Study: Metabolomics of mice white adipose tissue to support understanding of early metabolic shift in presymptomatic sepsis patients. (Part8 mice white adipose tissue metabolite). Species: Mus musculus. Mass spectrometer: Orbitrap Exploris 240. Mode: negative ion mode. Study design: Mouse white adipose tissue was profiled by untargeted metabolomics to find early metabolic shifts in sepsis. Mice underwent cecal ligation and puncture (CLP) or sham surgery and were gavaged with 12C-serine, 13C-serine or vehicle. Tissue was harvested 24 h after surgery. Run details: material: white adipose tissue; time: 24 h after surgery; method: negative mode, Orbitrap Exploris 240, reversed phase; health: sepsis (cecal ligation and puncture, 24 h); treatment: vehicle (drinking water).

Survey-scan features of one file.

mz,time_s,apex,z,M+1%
271.874,616,3.8e4,-,-
515.823,616,3.7e4,-,-
147.942,616,3.3e4,-,-
778.710,616,3.2e4,-,-
474.192,617,4.5e4,-,-
463.890,617,4.4e4,-,-
189.940,617,3.3e4,-,-
221.843,617,3.1e4,-,-
83.931,618,4.3e4,-,-
158.893,618,4.3e4,-,-
189.889,618,3.2e4,-,-
437.814,618,3.1e4,-,-
434.153,618,3.9e4,-,-
299.259,618,3.9e4,-,-
166.994,618,3.7e4,-,-
264.889,618,3.7e4,-,-
306.908,618,3.4e4,-,-
219.950,619,1.0e5,-,-
218.952,619,4.6e4,-,-
464.803,619,4.5e4,-,-
690.750,619,3.9e4,-,-
173.876,619,3.4e4,-,-
290.890,620,3.5e4,-,-
464.163,620,3.3e4,-,-
181.908,621,3.8e4,-,-
321.872,622,3.5e4,-,-
756.740,622,3.2e4,-,-
102.934,622,7.1e4,-,-
793.691,622,4.2e4,-,-
507.876,622,3.3e4,-,-
250.884,623,4.3e4,-,-
305.870,623,3.9e4,-,-
619.767,624,5.3e4,-,-
616.768,624,3.6e4,-,-
463.890,624,3.6e4,-,-
221.842,624,3.3e4,-,-
330.899,624,3.2e4,-,-
564.332,625,4.8e4,-,-
403.850,625,4.0e4,-,-
146.884,625,3.4e4,-,-
162.934,626,3.9e4,-,-
530.793,627,4.1e4,-,-
582.881,627,3.7e4,-,-
299.259,627,3.5e4,-,-
181.977,627,3.1e4,-,-
223.901,628,1.1e5,-,-
538.801,628,4.1e4,-,-
102.934,629,7.5e4,-,-
598.854,629,4.0e4,-,-
398.887,629,3.7e4,-,-
251.915,629,3.4e4,-,-
123.911,629,3.2e4,-,-
463.890,629,5.2e4,-,-
394.818,629,3.5e4,-,-
306.908,629,3.3e4,-,-
155.897,630,4.6e4,-,-
384.874,630,4.3e4,-,-
617.767,630,4.2e4,-,-
117.000,630,4.0e4,-,-
750.724,630,3.9e4,-,-
320.833,630,3.7e4,-,-
147.942,631,4.4e4,-,-
285.853,631,3.2e4,-,-
246.908,632,3.2e4,-,-
667.705,632,3.1e4,-,-
223.901,633,1.1e5,-,-
468.816,633,4.6e4,-,-
256.868,633,3.7e4,-,-
748.725,633,3.2e4,-,-
219.951,633,9.9e4,-,-
209.919,633,5.8e4,-,-
214.880,634,3.5e4,-,-
365.884,634,3.2e4,-,-
530.792,635,4.0e4,-,-
414.851,635,3.5e4,-,-
189.889,635,3.5e4,-,-
216.870,635,3.3e4,-,-
754.740,635,6.4e4,-,-
274.960,635,4.1e4,-,-
355.849,635,3.7e4,-,-
556.721,635,3.5e4,-,-
204.897,635,3.5e4,-,-
324.908,635,3.4e4,-,-
262.858,635,3.3e4,-,-
164.895,636,3.7e4,-,-
276.896,636,3.4e4,-,-
690.750,636,3.2e4,-,-
469.284,637,1.9e5,1,29
594.837,637,3.5e4,-,-
89.941,637,3.3e4,-,-
333.864,637,3.9e4,-,-
319.890,637,3.6e4,-,-
678.797,637,3.2e4,-,-
293.179,637,3.2e4,-,-
428.101,638,3.6e4,-,-
171.947,638,3.5e4,-,-
481.793,638,3.5e4,-,-
306.859,638,3.5e4,-,-
611.718,638,3.1e4,-,-
426.104,639,5.4e4,-,-
390.872,639,4.5e4,-,-
147.939,639,3.7e4,-,-
260.902,639,3.3e4,-,-
318.872,639,3.2e4,-,-
219.951,640,1.1e5,-,-
519.778,640,3.7e4,-,-
102.934,641,8.6e4,-,-
388.890,641,3.3e4,-,-
223.901,641,1.1e5,-,-
747.692,641,5.8e4,-,-
394.818,641,3.6e4,-,-
302.874,641,3.5e4,-,-
176.949,641,3.4e4,-,-
208.977,641,3.3e4,-,-
117.000,641,3.2e4,-,-
679.705,642,3.9e4,-,-
178.904,642,3.8e4,-,-
550.799,642,3.2e4,-,-
816.711,643,3.2e4,-,-
598.780,643,3.7e4,-,-
860.676,643,3.1e4,-,-
513.311,644,1.5e5,1,22
212.921,644,5.4e4,-,-
102.934,645,8.6e4,-,-
228.897,645,3.8e4,-,-
127.942,645,3.5e4,-,-
215.862,645,3.1e4,-,-
790.696,646,3.3e4,-,-
541.824,646,3.6e4,-,-
256.921,646,3.5e4,-,-
451.808,646,3.4e4,-,-
295.882,648,5.2e4,-,-
292.883,648,3.4e4,-,-
602.766,648,3.3e4,-,-
414.851,648,3.2e4,-,-
175.962,648,5.7e4,-,-
102.934,649,7.3e4,-,-
263.866,649,4.4e4,-,-
489.825,649,3.8e4,-,-
348.839,649,3.5e4,-,-
319.890,649,3.4e4,-,-
408.842,649,3.2e4,-,-
204.897,649,3.1e4,-,-
321.211,650,8.7e4,-,-
403.849,650,4.4e4,-,-
557.337,650,8.6e4,-,-
306.908,650,3.4e4,-,-
143.932,651,4.9e4,-,-
223.901,652,1.3e5,-,-
146.884,652,3.6e4,-,-
293.179,652,3.4e4,-,-
214.880,652,3.9e4,-,-
285.853,653,3.2e4,-,-
330.899,654,3.7e4,-,-
450.842,654,3.6e4,-,-
477.778,654,3.5e4,-,-
517.779,654,3.5e4,-,-
219.951,654,9.6e4,-,-
556.720,654,3.8e4,-,-
355.849,654,3.5e4,-,-
324.908,655,3.9e4,-,-
426.829,656,4.2e4,-,-
372.901,656,3.9e4,-,-
266.897,656,3.9e4,-,-
463.890,656,3.8e4,-,-
349.858,656,3.3e4,-,-
141.936,656,3.2e4,-,-
83.931,656,6.5e4,-,-
241.914,656,6.4e4,-,-
550.800,656,3.7e4,-,-
132.923,656,3.6e4,-,-
157.863,656,3.3e4,-,-
221.842,656,3.2e4,-,-
219.845,657,5.6e4,-,-
518.831,657,4.0e4,-,-
384.874,657,3.9e4,-,-
314.848,657,3.8e4,-,-
130.984,657,3.8e4,-,-
321.872,657,3.4e4,-,-
171.947,657,3.3e4,-,-
601.364,658,4.8e4,-,-
672.780,658,4.5e4,-,-
624.707,658,4.3e4,-,-
102.933,658,7.7e4,-,-
262.859,658,3.7e4,-,-
483.792,658,3.1e4,-,-
318.891,658,3.1e4,-,-
452.923,659,4.2e4,-,-
212.921,659,4.2e4,-,-
123.911,659,3.3e4,-,-
744.784,659,3.2e4,-,-
474.781,660,4.5e4,-,-
407.879,660,3.6e4,-,-
248.922,660,3.4e4,-,-
187.097,660,3.4e4,-,-
579.813,660,3.2e4,-,-
257.920,660,4.7e4,-,-
309.857,660,4.0e4,-,-
756.741,660,4.0e4,-,-
276.896,660,3.6e4,-,-
